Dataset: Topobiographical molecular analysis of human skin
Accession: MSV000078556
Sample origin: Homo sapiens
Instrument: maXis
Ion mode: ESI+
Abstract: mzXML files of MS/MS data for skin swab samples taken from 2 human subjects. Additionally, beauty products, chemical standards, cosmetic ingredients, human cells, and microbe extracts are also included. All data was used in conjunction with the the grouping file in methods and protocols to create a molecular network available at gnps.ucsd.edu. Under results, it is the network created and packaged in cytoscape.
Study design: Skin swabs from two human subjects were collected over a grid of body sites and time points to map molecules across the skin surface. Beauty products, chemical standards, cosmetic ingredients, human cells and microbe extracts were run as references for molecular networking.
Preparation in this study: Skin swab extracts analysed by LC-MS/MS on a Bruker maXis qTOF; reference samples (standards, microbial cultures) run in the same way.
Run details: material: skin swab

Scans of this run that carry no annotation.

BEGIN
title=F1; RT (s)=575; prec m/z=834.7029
105.1328, 1000
301.3719, 587
365.3560, 826
379.8679, 717
386.0638, 522
491.1694, 543
521.7212, 500
554.6317, 500
560.8126, 500
689.9247, 500
701.9919, 500
832.1187, 500
832.6187, 609
833.1264, 543
END

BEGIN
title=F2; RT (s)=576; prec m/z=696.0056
115.1482, 27
177.2027, 47
240.8525, 39
269.8874, 42
298.9317, 29
377.4289, 37
685.4579, 117
685.9501, 72
686.4473, 38
687.9389, 43
688.4410, 33
693.0197, 41
693.9717, 640
694.4741, 1000
END

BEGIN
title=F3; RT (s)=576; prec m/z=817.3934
105.0990, 364
177.2007, 1000
178.2079, 596
201.2405, 556
273.3394, 394
377.4282, 465
378.4362, 404
477.5402, 455
495.5765, 424
695.7997, 465
814.1485, 485
814.1669, 374
815.1525, 646
815.6025, 556
END

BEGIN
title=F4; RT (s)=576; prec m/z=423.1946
93.1295, 1000
109.1330, 896
149.1116, 655
195.2391, 655
321.3529, 724
337.3133, 551
385.3961, 724
420.6707, 931
421.4852, 586
END

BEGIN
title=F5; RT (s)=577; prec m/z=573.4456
94.1263, 688
133.1649, 750
177.2020, 625
261.2797, 625
261.3086, 938
263.2766, 625
319.1071, 844
327.3234, 719
337.3239, 1000
365.3521, 969
414.6633, 657
418.4504, 594
570.7844, 782
571.7927, 688
END

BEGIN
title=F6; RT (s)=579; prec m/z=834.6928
111.1491, 550
187.2225, 550
248.2874, 625
291.2708, 575
327.9712, 600
349.9709, 600
357.0117, 675
365.3717, 775
389.0197, 550
453.1267, 575
489.8963, 650
671.8859, 700
815.1110, 575
832.1003, 1000
END

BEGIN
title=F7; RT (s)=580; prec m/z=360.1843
105.0990, 273
106.1033, 22
163.1772, 1000
164.1819, 114
END

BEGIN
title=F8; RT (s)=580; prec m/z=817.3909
101.1206, 202
105.0974, 256
111.1156, 298
123.1202, 244
177.2024, 1000
365.3698, 332
366.3730, 172
441.4892, 357
495.5645, 206
577.6627, 206
599.6660, 235
695.8156, 172
814.1639, 319
815.1558, 378
END

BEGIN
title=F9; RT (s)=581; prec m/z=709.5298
167.2100, 43
201.2402, 48
264.2876, 27
273.3392, 60
365.3656, 1000
366.3701, 355
367.3754, 44
401.4765, 36
402.4715, 31
539.7791, 38
665.9249, 28
706.9230, 46
706.9645, 34
708.0263, 167
END

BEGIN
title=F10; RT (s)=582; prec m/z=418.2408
101.1226, 88
105.0985, 67
111.1112, 51
149.1213, 49
177.2050, 102
178.1988, 58
201.2423, 111
213.2402, 44
255.3074, 39
273.3434, 44
337.3219, 42
401.4711, 1000
402.4758, 167
403.4799, 79
END

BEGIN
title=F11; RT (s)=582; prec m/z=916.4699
105.0978, 452
123.1218, 87
177.2021, 1000
178.2076, 125
183.2177, 192
322.1328, 163
377.4344, 457
545.5804, 160
577.6598, 229
578.6669, 125
599.6580, 214
678.4178, 94
745.7979, 114
914.0545, 354
END

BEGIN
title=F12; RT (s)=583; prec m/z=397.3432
105.0499, 212
105.0985, 404
129.1360, 212
140.0001, 260
161.1908, 212
177.2014, 1000
178.2081, 231
195.2451, 500
196.2458, 336
227.0844, 212
255.2869, 231
273.3391, 212
337.3171, 365
380.4497, 221
END

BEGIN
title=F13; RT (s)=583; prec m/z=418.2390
101.1226, 66
105.1029, 41
149.1167, 39
177.1438, 41
177.2076, 32
201.2387, 107
255.3186, 39
273.3396, 36
332.3839, 38
401.2751, 41
401.4707, 1000
401.8818, 32
402.4745, 178
403.4821, 36
END

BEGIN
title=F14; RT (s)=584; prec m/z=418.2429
101.1236, 90
149.1189, 84
150.1163, 47
177.1978, 52
195.2446, 50
201.2381, 185
222.7416, 59
255.2980, 54
273.3399, 47
281.2339, 77
337.3186, 84
366.4148, 52
401.4702, 1000
402.4709, 298
END

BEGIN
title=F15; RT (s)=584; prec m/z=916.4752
105.0980, 597
111.1142, 271
123.1220, 140
177.2020, 1000
178.2048, 176
345.3432, 151
377.4340, 380
378.4367, 156
545.5795, 151
577.6686, 207
578.6700, 143
790.4934, 196
913.3053, 145
914.0593, 240
END

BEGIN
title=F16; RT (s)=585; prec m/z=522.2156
99.0452, 228
105.0983, 1000
123.1208, 416
177.2042, 347
178.2056, 248
185.7750, 198
293.9585, 277
363.4211, 208
377.4299, 218
380.4651, 218
462.8179, 238
485.1321, 198
519.5703, 218
520.5911, 258
END

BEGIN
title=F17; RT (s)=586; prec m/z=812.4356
101.1239, 282
105.0997, 325
111.1127, 448
177.2025, 1000
201.2384, 556
273.3422, 468
377.4362, 591
401.4680, 333
473.5724, 317
577.6611, 397
602.7143, 313
777.9008, 488
795.9174, 341
810.2050, 580
END

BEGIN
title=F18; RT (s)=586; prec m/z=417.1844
101.1196, 46
105.0979, 48
111.1136, 147
129.1338, 42
149.1194, 48
177.2049, 44
183.2141, 44
197.2366, 42
201.2359, 80
273.3438, 68
401.4144, 42
401.4705, 1000
402.4729, 311
403.4778, 74
END

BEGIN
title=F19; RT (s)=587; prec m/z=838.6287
262.3158, 293
298.9236, 329
583.8109, 342
661.8729, 305
835.2462, 537
835.6519, 512
835.9083, 585
836.0753, 976
836.2287, 1000
836.8404, 281
836.8915, 354
836.9734, 329
837.0922, 841
END

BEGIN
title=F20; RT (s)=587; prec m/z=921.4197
105.1000, 495
177.2015, 1000
322.1329, 277
377.4293, 401
477.5475, 184
545.5753, 514
566.3203, 200
599.6617, 364
678.4092, 359
790.4879, 403
799.8893, 263
800.9019, 221
918.0590, 200
919.0532, 198
END

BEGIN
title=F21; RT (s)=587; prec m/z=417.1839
101.1202, 86
111.1144, 91
119.1597, 51
123.1171, 46
147.1558, 44
149.1189, 44
163.1765, 44
164.1815, 53
175.2088, 48
177.1994, 118
183.2195, 55
201.2428, 46
401.4710, 1000
402.4742, 231
END

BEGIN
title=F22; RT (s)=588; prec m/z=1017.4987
111.1140, 1000
129.1355, 452
177.2032, 850
201.2353, 441
295.3326, 430
401.4761, 473
441.4696, 398
495.5677, 860
599.6627, 538
641.7212, 645
695.7994, 634
745.8209, 398
802.9638, 398
897.0432, 441
END

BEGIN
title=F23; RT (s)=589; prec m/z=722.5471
177.2018, 1000
337.3240, 454
345.3492, 417
379.4444, 251
381.3499, 358
399.4299, 588
599.6580, 668
600.6574, 246
714.4905, 492
714.9911, 492
715.4917, 278
717.9705, 331
719.8259, 326
720.9925, 246
END

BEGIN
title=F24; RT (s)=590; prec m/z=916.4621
105.0981, 404
111.1137, 179
177.2011, 1000
178.2046, 112
201.2364, 107
255.3179, 72
377.4334, 325
378.4452, 211
545.5771, 161
546.5804, 63
577.6619, 176
578.6738, 95
599.6588, 146
914.0579, 175
END

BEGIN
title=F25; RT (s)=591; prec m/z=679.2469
112.1516, 32
153.1851, 35
302.7630, 32
337.3186, 660
337.3919, 35
338.3217, 137
339.3242, 36
365.3653, 1000
366.3704, 268
367.3781, 90
381.1718, 34
495.6848, 34
641.9165, 32
677.0334, 82
END

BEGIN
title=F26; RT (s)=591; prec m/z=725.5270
178.2087, 32
240.8513, 30
337.3181, 102
381.3440, 85
714.4878, 29
714.9925, 78
715.4930, 50
721.7750, 276
722.0975, 39
722.7806, 1000
723.0106, 494
723.5096, 541
723.7808, 493
724.0131, 200
END

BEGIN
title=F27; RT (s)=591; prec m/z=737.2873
76.9482, 544
108.0409, 565
209.2543, 500
240.8443, 1000
252.3119, 565
269.8873, 500
345.4100, 500
386.0367, 500
465.1916, 978
473.4335, 870
473.6716, 783
565.8213, 522
617.9135, 522
734.1208, 565
END

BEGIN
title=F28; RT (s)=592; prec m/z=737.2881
112.1211, 500
131.1252, 478
163.1629, 522
173.2109, 609
234.2569, 478
240.7688, 478
293.3014, 522
337.2104, 522
365.4165, 522
382.7258, 609
411.4954, 1000
646.8715, 543
687.1398, 674
735.4189, 674
END

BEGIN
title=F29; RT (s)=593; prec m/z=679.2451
115.1115, 21
283.2596, 51
337.1037, 457
338.1039, 152
339.1087, 22
365.1345, 1000
366.1379, 234
367.1381, 38
676.4468, 21
676.6194, 32
677.6113, 25
END

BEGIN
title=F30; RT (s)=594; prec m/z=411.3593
101.0606, 59
105.0306, 79
135.1157, 52
177.0903, 287
183.1088, 63
201.1122, 119
226.9435, 50
231.1227, 54
315.3114, 52
377.1930, 77
378.2032, 50
387.2266, 56
393.3105, 50
411.3614, 1000
END

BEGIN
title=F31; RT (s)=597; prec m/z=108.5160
89.0100, 520
90.0057, 520
91.0067, 500
98.9610, 1000
99.0127, 880
END

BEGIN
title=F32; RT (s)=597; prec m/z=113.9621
96.9578, 99
97.9677, 55
101.0086, 55
102.0061, 57
108.9594, 92
110.0189, 62
111.9676, 92
113.9624, 1000
END

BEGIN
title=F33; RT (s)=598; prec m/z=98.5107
89.0073, 338
90.0057, 1000
95.9531, 253
END

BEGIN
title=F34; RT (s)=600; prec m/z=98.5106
90.0056, 1000
90.9574, 852
95.9542, 963
END

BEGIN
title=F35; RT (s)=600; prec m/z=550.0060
115.9607, 290
133.9690, 191
337.1028, 215
518.9984, 126
525.9930, 118
526.9911, 946
527.4909, 468
527.9897, 159
530.4882, 105
536.9932, 105
538.4990, 1000
539.0020, 320
539.5029, 231
540.0070, 169
END

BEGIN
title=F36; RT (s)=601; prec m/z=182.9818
95.9730, 88
97.9669, 1000
98.9676, 164
99.9662, 88
112.9515, 94
113.9628, 239
114.9646, 104
116.9712, 81
131.9742, 114
141.9574, 784
143.9576, 83
159.9663, 499
161.9699, 101
179.9586, 81
END
